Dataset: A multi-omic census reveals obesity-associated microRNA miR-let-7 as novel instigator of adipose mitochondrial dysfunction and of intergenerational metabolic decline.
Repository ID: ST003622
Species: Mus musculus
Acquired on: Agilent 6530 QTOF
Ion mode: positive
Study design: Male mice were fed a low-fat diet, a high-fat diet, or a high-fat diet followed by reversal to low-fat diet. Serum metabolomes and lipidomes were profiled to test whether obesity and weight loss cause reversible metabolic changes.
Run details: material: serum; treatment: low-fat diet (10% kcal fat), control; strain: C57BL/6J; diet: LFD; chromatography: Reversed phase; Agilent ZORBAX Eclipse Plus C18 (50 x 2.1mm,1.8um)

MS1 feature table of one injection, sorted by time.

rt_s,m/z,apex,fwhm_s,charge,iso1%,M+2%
490,270.979,6.9e2,7,-,-,-
490,379.918,1.3e3,3,-,-,-
490,457.301,9.5e2,3,-,-,-
490,515.891,9.3e2,2,-,-,-
490,727.455,7.8e2,6,-,-,-
490,349.185,7.3e2,4,-,-,-
490,570.455,7.0e2,2,-,-,-
491,311.929,1.3e3,2,-,-,-
491,575.408,1.2e3,5,-,-,-
491,305.153,1.0e3,4,-,-,-
491,243.939,4.2e3,3,-,-,-
491,396.905,1.0e3,2,-,-,-
491,526.431,7.1e2,4,-,-,-
491,181.948,2.2e3,2,-,-,-
491,331.094,1.5e3,2,-,-,-
491,328.916,1.2e3,2,-,-,-
491,481.880,9.0e2,1,-,-,-
492,362.898,2.7e3,1,-,-,-
492,277.920,2.7e3,1,-,-,-
492,345.906,2.3e3,1,-,-,-
492,455.304,1.6e3,3,-,-,-
492,531.384,1.5e3,4,-,-,-
492,430.888,1.4e3,1,-,-,-
492,413.893,1.3e3,1,-,-,-
492,498.871,1.2e3,1,-,-,-
492,532.377,7.3e2,4,-,-,-
492,260.931,2.8e3,2,-,-,-
492,175.953,2.8e3,3,-,-,-
492,332.858,1.4e3,1,-,-,-
492,487.355,2.0e3,4,1,36,-
492,247.883,1.7e3,2,-,-,-
492,427.242,1.4e3,3,-,-,-
492,165.923,1.3e3,2,-,-,-
492,311.925,1.2e3,2,-,-,-
492,576.389,1.1e3,3,-,-,-
492,727.448,7.8e2,3,-,-,-
493,399.304,4.1e3,3,1,25,-
493,355.278,3.7e3,3,1,22,-
493,162.905,3.2e3,2,-,-,-
493,261.129,2.8e3,3,-,-,-
493,227.123,2.7e3,4,-,-,-
493,173.078,1.5e3,3,-,-,-
493,233.913,1.3e3,2,-,-,-
493,318.884,8.3e2,2,-,-,-
493,771.475,8.2e2,3,-,-,-
493,349.179,7.9e2,2,-,-,-
493,469.318,7.0e2,3,-,-,-
493,443.320,3.7e3,3,1,24,-
493,82.945,3.0e3,3,-,-,-
493,485.188,1.4e3,4,1,35,-
493,82.944,2.7e3,2,-,-,-
493,901.420,1.9e3,3,-,-,-
493,455.299,1.3e3,1,-,-,-
494,379.112,3.4e3,1,-,-,-
494,218.919,2.4e3,1,-,-,-
494,900.429,9.8e2,3,-,-,-
494,983.705,9.8e2,3,-,-,-
494,354.895,7.9e2,2,-,-,-
494,104.107,2.7e3,4,-,-,-
494,411.116,2.2e3,2,-,-,-
494,420.881,2.0e3,1,-,-,-
494,447.098,2.0e3,1,-,-,-
494,194.118,1.8e3,3,-,-,-
494,352.895,1.6e3,2,-,-,-
494,760.813,1.2e3,2,-,-,-
494,896.790,1.0e3,2,-,-,-
494,118.121,9.1e2,3,-,-,-
494,479.103,1.5e3,2,-,-,-
494,964.778,7.7e2,2,-,-,-
495,1042.797,4.2e3,4,1,22,-
495,443.326,1.2e3,4,-,-,-
495,228.955,6.9e2,6,-,-,-
495,1008.805,9.0e2,2,-,-,-
496,355.151,1.8e3,2,-,-,-
496,514.876,1.3e3,7,-,-,-
496,609.277,7.5e2,5,-,-,-
496,215.125,3.7e3,3,-,-,-
496,227.955,1.5e3,6,-,-,-
496,378.900,1.3e3,7,-,-,-
496,650.849,1.1e3,4,-,-,-
496,242.926,3.3e3,8,-,-,-
496,833.057,1.2e3,4,1,42,-
496,901.045,1.2e3,3,1,40,-
496,718.837,9.6e2,7,1,43,-
496,990.786,9.3e2,2,-,-,-
496,310.910,9.1e2,2,-,-,-
496,854.811,8.7e2,8,-,-,-
496,1037.021,8.2e2,4,-,-,-
497,561.110,3.3e3,4,1,23,-
497,629.096,2.5e3,3,1,27,-
497,697.085,1.7e3,3,1,39,-
497,446.887,1.6e3,8,-,-,-
497,969.030,1.0e3,3,1,39,-
497,106.951,8.0e2,4,-,-,-
497,765.070,1.7e3,4,1,31,-
497,582.862,1.1e3,6,-,-,-
497,922.805,1.0e3,3,-,-,-
497,786.826,9.3e2,7,-,-,-
497,922.792,1.0e3,7,1,48,-
497,373.124,7.8e2,2,-,-,-
498,114.065,1.1e3,2,-,-,-
498,447.341,7.3e2,2,-,-,-
498,400.186,7.6e2,1,-,-,-
498,339.158,1.7e3,2,-,-,-
499,421.223,2.1e3,2,-,-,-
499,273.168,1.6e3,4,-,-,-
499,149.127,1.4e3,6,-,-,-
499,439.149,3.4e3,2,1,22,16
499,443.208,1.4e3,1,-,-,-
499,336.309,1.3e3,2,-,-,-
499,575.125,1.3e3,3,1,40,-
499,711.099,8.8e2,2,-,-,-
499,387.133,8.5e2,3,-,-,-
499,178.124,8.2e2,3,-,-,-
500,182.190,2.8e3,2,-,-,-
500,507.139,2.4e3,2,1,19,-
500,643.114,1.4e3,2,-,-,-
500,103.131,9.6e2,4,-,-,-
500,186.008,7.2e2,2,-,-,-
500,422.323,1.4e3,3,-,-,-
500,331.209,1.3e3,5,-,-,-
500,230.251,1.5e3,3,-,-,-
500,200.236,1.1e3,2,-,-,-
500,354.337,7.4e2,1,-,-,-
501,342.372,4.2e3,2,1,35,-
501,274.274,2.6e3,3,-,-,-
501,304.300,2.5e3,2,1,32,-
501,272.260,1.1e3,3,-,-,-
501,162.113,9.3e2,3,-,-,-
501,332.328,1.6e3,2,-,-,-
501,290.269,1.1e3,2,-,-,-
501,478.324,9.6e2,2,-,-,-
501,276.165,8.2e2,2,-,-,-
501,471.272,7.5e2,2,-,-,-
502,121.140,2.2e3,19,-,-,-
502,114.067,1.4e3,20,-,-,-
502,983.716,7.8e2,11,-,-,-
502,915.411,7.5e2,6,-,-,-
502,118.086,1.7e3,4,-,-,-
503,158.155,9.1e2,6,-,-,-
503,294.178,7.8e2,3,-,-,-
503,140.068,7.0e2,7,-,-,-
503,215.123,6.8e2,4,-,-,-
503,459.278,8.8e2,9,-,-,-
503,276.169,1.3e3,5,-,-,-
503,312.360,1.1e3,2,-,-,-
503,335.220,9.4e2,4,1,31,-
504,894.485,1.1e3,18,-,-,-
504,900.446,8.9e2,10,-,-,-
504,901.429,7.6e2,14,-,-,-
504,435.323,7.1e2,2,-,-,-
504,983.703,8.4e2,3,-,-,-
504,360.344,7.0e2,3,-,-,-
504,663.447,7.1e2,4,-,-,-
505,135.000,7.5e2,4,-,-,-
505,722.503,8.0e2,10,-,-,-
505,459.273,9.7e2,2,-,-,-
505,861.613,8.2e2,10,-,-,-
506,227.125,1.4e3,25,-,-,-
506,391.288,1.2e3,5,-,-,-
506,480.229,1.0e3,3,-,-,-
506,722.514,9.5e2,5,-,-,-
506,455.297,1.5e3,7,-,-,-
506,342.374,1.3e3,2,-,-,-
506,147.981,9.7e2,5,-,-,-
507,703.475,1.1e3,3,1,51,-
507,85.102,2.7e3,41,-,-,-
507,703.483,1.1e3,4,1,55,-
507,766.533,1.0e3,23,-,-,-
507,271.153,7.8e2,8,-,-,-
507,391.284,1.7e3,37,-,-,-
507,149.125,8.9e2,5,-,-,-
507,678.473,7.6e2,11,-,-,-
507,100.185,7.0e2,4,-,-,-
508,150.026,1.1e3,29,-,-,-
508,294.180,8.4e2,9,-,-,-
508,273.165,7.3e2,2,-,-,-
508,579.434,8.0e2,5,-,-,-
508,456.303,7.6e2,4,-,-,-
509,145.113,8.7e2,5,-,-,-
509,293.175,3.8e3,67,-,-,-
509,122.091,1.3e3,3,-,-,-
509,984.723,7.6e2,11,-,-,-
509,229.273,7.2e2,4,-,-,-
509,71.086,3.4e3,70,-,-,-
509,276.170,1.2e3,5,-,-,-
509,601.435,8.0e2,1,-,-,-
509,360.342,7.1e2,3,-,-,-
510,459.280,8.8e2,8,-,-,-
510,352.336,8.5e2,10,-,-,-
510,579.424,7.0e2,2,-,-,-
510,443.306,1.5e3,22,-,-,-
510,405.297,1.2e3,11,-,-,-
510,992.736,7.1e2,3,-,-,-
510,422.324,1.7e3,11,-,-,-
510,145.079,1.5e3,4,-,-,-
511,217.105,1.4e3,13,-,-,-
511,997.683,9.7e2,3,-,-,-
511,128.152,7.1e2,8,-,-,-
511,305.170,7.1e2,5,-,-,-
511,861.631,7.9e2,3,-,-,-
512,471.261,7.1e2,2,-,-,-
512,447.346,2.5e3,57,-,-,-
513,271.185,1.7e3,2,-,-,-
513,147.077,9.3e2,2,-,-,-
513,663.453,8.6e2,10,-,-,-
513,249.205,1.4e3,4,-,-,-
513,702.861,1.1e3,12,-,-,-
513,557.415,8.5e2,8,2,59,-
514,405.302,1.2e3,2,-,-,-
514,1013.670,9.1e2,13,-,-,-
514,501.163,9.4e2,12,1,43,-
515,128.149,7.0e2,4,-,-,-
515,167.032,6.9e2,9,-,-,-
515,362.928,1.8e3,8,-,-,-
515,435.331,9.9e2,9,-,-,-
515,722.502,9.6e2,6,1,57,-
515,158.153,8.5e2,27,-,-,-
515,471.272,8.2e2,4,-,-,-
515,407.205,7.1e2,8,-,-,-
516,145.078,1.9e3,8,-,-,-
516,480.238,1.4e3,3,-,-,-
516,405.297,1.3e3,3,-,-,-
516,294.181,9.8e2,8,-,-,-
516,239.150,7.5e2,12,-,-,-
516,974.808,8.2e2,5,-,-,-
516,455.298,2.1e3,11,-,-,-
516,261.131,8.9e2,7,-,-,-
516,360.340,8.8e2,11,-,-,-
517,122.092,1.4e3,5,-,-,-
517,861.617,8.3e2,7,-,-,-
517,434.200,7.3e2,5,-,-,-
517,147.984,1.1e3,16,-,-,-
517,145.113,1.1e3,5,-,-,-
517,128.152,8.6e2,7,-,-,-
517,147.077,9.1e2,3,-,-,-
517,352.341,7.4e2,8,-,-,-
517,263.079,7.4e2,12,-,-,-
517,469.408,6.9e2,3,-,-,-
517,810.558,6.8e2,10,-,-,-
518,135.003,8.9e2,9,-,-,-
518,178.122,7.0e2,4,-,-,-
518,147.982,1.2e3,5,-,-,-
518,418.301,7.8e2,6,-,-,-
519,422.325,1.7e3,37,-,-,-
519,261.134,8.5e2,3,-,-,-
519,217.103,1.4e3,3,-,-,-
519,294.937,1.1e3,2,-,-,-
520,229.271,7.9e2,7,-,-,-
520,426.315,7.5e2,3,-,-,-
520,145.079,2.0e3,11,-,-,-
520,1013.673,8.0e2,5,-,-,-
520,361.222,7.0e2,4,-,-,-
521,408.368,8.3e2,5,-,-,-
521,195.123,7.9e2,9,-,-,-
521,468.418,2.6e3,6,1,46,-
521,405.297,1.2e3,4,-,-,-
521,438.505,1.3e3,3,-,-,-
521,182.190,1.1e3,9,-,-,-
521,273.166,8.8e2,11,-,-,-
522,447.349,2.1e3,3,-,-,-
522,276.168,1.2e3,18,-,-,-
522,496.415,8.4e2,4,-,-,-
522,407.204,7.8e2,10,-,-,-
522,383.205,1.5e3,5,1,27,-
522,458.284,1.3e3,6,-,-,-
522,217.105,1.2e3,3,-,-,-
522,147.986,1.0e3,3,-,-,-
522,298.344,8.6e2,3,-,-,-
522,678.479,8.3e2,21,-,-,-
522,426.308,7.4e2,4,-,-,-
523,455.303,1.8e3,9,-,-,-
523,145.115,1.0e3,3,-,-,-
523,722.507,9.4e2,9,-,-,-
523,598.631,8.9e2,4,-,-,-
523,434.334,4.0e3,47,-,-,-
523,838.840,8.0e2,13,-,-,-
523,894.489,7.8e2,15,-,-,-
523,598.621,7.0e2,4,-,-,-
523,331.206,7.0e2,5,-,-,-
523,271.150,8.9e2,5,-,-,-
523,341.363,6.9e2,5,-,-,-
524,435.337,8.9e2,6,-,-,-
524,257.304,1.1e3,42,-,-,-
524,501.164,1.0e3,12,-,-,-
524,352.336,9.9e2,8,-,-,-
524,456.306,8.2e2,8,-,-,-
525,678.471,8.5e2,4,-,-,-
525,147.080,8.3e2,2,-,-,-
525,391.291,1.1e3,3,-,-,-
525,273.170,7.7e2,5,-,-,-
525,458.275,1.4e3,3,-,-,-
526,304.301,7.1e2,4,-,-,-
526,145.114,1.1e3,4,-,-,-
526,702.858,9.2e2,3,-,-,-
526,332.329,7.3e2,5,-,-,-
527,485.191,1.3e3,25,-,-,-
527,59.061,1.3e3,19,-,-,-
527,435.337,9.6e2,4,-,-,-
527,722.511,8.4e2,3,-,-,-
527,1011.668,7.1e2,15,-,-,-
528,90.935,8.1e2,3,-,-,-
528,459.284,7.5e2,16,-,-,-
528,342.372,1.5e3,23,-,-,-
528,405.300,1.4e3,17,-,-,-
528,349.238,9.9e2,7,-,-,-
528,471.273,7.6e2,3,-,-,-
528,328.387,7.3e2,4,-,-,-
528,124.088,6.9e2,3,-,-,-
528,496.422,7.3e2,7,-,-,-
529,426.312,9.6e2,10,-,-,-
529,766.531,8.3e2,8,-,-,-
529,452.519,8.1e2,4,-,-,-
529,452.397,7.1e2,8,-,-,-
529,294.181,1.0e3,8,-,-,-
529,899.445,9.2e2,6,1,45,48
529,455.308,1.5e3,2,-,-,-
529,261.132,1.1e3,22,-,-,-
529,184.986,9.1e2,15,-,-,-
529,716.555,8.8e2,2,-,-,-
530,242.928,8.4e2,4,-,-,-
530,722.503,1.0e3,3,-,-,-
530,443.302,1.4e3,3,-,-,-
530,195.124,7.0e2,5,-,-,-
531,57.071,1.4e3,18,-,-,-
531,178.121,9.7e2,8,-,-,-
531,368.424,7.6e2,11,-,-,-
531,480.235,1.7e3,15,-,-,-
531,114.067,1.2e3,8,-,-,-
531,100.156,1.5e3,31,-,-,-
531,672.525,1.2e3,4,1,48,-
531,403.234,1.2e3,5,-,-,-
531,810.554,8.7e2,11,1,56,-
532,182.191,1.2e3,14,-,-,-
532,147.983,1.2e3,11,-,-,-
532,273.165,7.5e2,4,-,-,-
532,634.451,6.9e2,12,-,-,-
532,425.214,1.6e3,4,1,37,-
533,628.501,1.5e3,4,-,-,-
533,435.338,1.1e3,3,-,-,-
533,458.279,1.4e3,12,-,-,-
533,425.220,1.3e3,5,1,46,-
533,702.862,1.0e3,8,-,-,-
533,121.170,1.0e3,4,-,-,-
533,229.274,9.7e2,4,-,-,-
533,276.169,9.7e2,2,-,-,-
533,263.079,9.1e2,5,-,-,-
533,629.495,7.7e2,3,-,-,-
533,906.831,7.1e2,11,-,-,-
534,485.191,1.5e3,10,1,32,-
534,443.309,1.5e3,22,-,-,-
534,64.081,8.4e2,3,-,-,-
534,304.297,8.3e2,11,-,-,-
534,999.692,7.8e2,12,1,56,-
534,65.019,7.8e2,9,-,-,-
534,393.303,7.8e2,7,-,-,-
534,406.309,7.0e2,4,-,-,-
534,274.273,7.0e2,12,-,-,-
534,455.308,1.9e3,10,-,-,-
534,566.889,1.6e3,40,-,-,-
534,150.026,9.7e2,20,-,-,-
534,329.197,9.5e2,4,-,-,-
534,861.615,8.6e2,11,-,-,-
534,983.708,6.9e2,12,-,-,-
534,471.271,7.5e2,4,-,-,-
535,584.475,2.2e3,3,-,-,-
535,417.303,1.5e3,3,-,-,-
535,998.696,8.4e2,11,-,-,-
535,1011.675,7.1e2,6,-,-,-
535,383.205,1.1e3,4,-,-,-
535,352.336,8.1e2,4,-,-,-
535,332.329,7.4e2,13,-,-,-
536,121.140,2.0e3,22,-,-,-
536,540.447,1.9e3,4,1,39,-
536,227.125,1.8e3,46,-,-,-
536,501.373,1.2e3,4,-,-,-
536,501.380,1.1e3,3,-,-,-
536,294.178,8.1e2,5,-,-,-
536,298.347,7.2e2,9,-,-,-
537,457.275,3.7e3,2,-,-,-
537,413.325,2.1e3,2,-,-,-
537,340.359,2.0e3,20,1,31,-
537,364.344,2.0e3,2,1,21,-
537,145.079,1.9e3,9,-,-,-
537,100.184,8.8e2,30,-,-,-
537,414.323,7.7e2,3,-,-,-
537,678.479,7.4e2,9,-,-,-
537,273.166,7.8e2,4,-,-,-
537,304.300,7.1e2,14,-,-,-
537,452.396,2.7e3,3,1,23,-
537,408.368,2.4e3,4,1,19,-
537,496.421,2.0e3,4,-,-,-
537,369.299,1.9e3,4,1,33,-
537,195.123,9.1e2,13,-,-,-
538,997.694,1.3e3,58,-,-,-
538,722.502,9.9e2,6,1,40,-
538,435.335,1.1e3,3,-,-,-
538,270.977,7.3e2,18,-,-,-
539,342.374,1.4e3,11,-,-,-
539,501.163,1.1e3,8,-,-,-
